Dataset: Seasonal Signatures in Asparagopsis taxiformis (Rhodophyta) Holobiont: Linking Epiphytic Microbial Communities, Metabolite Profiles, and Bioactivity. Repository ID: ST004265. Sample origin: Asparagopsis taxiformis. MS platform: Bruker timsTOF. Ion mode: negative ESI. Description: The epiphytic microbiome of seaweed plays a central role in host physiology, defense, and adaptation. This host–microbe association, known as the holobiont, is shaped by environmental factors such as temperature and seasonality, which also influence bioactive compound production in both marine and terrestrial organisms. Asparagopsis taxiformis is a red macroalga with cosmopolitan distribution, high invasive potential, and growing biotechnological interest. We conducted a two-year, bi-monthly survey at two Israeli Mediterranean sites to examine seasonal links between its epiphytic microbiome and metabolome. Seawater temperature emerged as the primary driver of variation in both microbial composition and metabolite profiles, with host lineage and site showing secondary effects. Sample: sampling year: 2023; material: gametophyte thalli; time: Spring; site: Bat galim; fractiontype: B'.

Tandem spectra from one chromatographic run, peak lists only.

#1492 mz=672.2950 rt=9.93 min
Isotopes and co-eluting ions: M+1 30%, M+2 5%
strong (>30%): 284.261
medium (5-30%): 488.258 468.254 449.241 448.243 428.245 285.265 283.262 282.280 126.905

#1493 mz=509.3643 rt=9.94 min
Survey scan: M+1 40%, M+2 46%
strong (>30%): 433.255 138.057 126.904

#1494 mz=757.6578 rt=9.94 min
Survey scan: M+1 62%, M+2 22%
strong (>30%): 283.265
medium (5-30%): 284.269 126.906
weak (<5%): 504.903 474.390 473.390 285.269 116.930

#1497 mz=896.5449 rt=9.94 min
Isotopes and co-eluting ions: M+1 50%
strong (>30%): 283.265
medium (5-30%): 284.268 126.906
weak (<5%): 472.518 446.540 285.267

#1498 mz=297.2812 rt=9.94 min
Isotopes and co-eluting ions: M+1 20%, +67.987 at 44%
strong (>30%): 297.282
medium (5-30%): 239.078 221.067

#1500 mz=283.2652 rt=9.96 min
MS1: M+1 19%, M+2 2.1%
strong (>30%): 283.265
weak (<5%): 265.253

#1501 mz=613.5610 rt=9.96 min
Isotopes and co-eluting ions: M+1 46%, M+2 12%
strong (>30%): 283.265
medium (5-30%): 284.268

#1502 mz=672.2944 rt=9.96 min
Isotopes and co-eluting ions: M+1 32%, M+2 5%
strong (>30%): 284.262
medium (5-30%): 611.328 488.257 468.250 448.245 428.239 285.264 283.268 282.276 126.905

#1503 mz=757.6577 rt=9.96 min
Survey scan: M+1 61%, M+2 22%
strong (>30%): 283.266
medium (5-30%): 473.388 284.268
weak (<5%): 474.387 285.275 283.245 126.907

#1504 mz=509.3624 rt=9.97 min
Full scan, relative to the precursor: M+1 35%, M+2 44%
strong (>30%): 297.280 126.906

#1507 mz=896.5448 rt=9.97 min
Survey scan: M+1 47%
strong (>30%): 283.266
medium (5-30%): 284.268 126.905
weak (<5%): 612.329 517.037 473.731 285.271 283.244 255.233 193.069

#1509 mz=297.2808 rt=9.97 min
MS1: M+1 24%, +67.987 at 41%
strong (>30%): 297.282 238.106 221.068
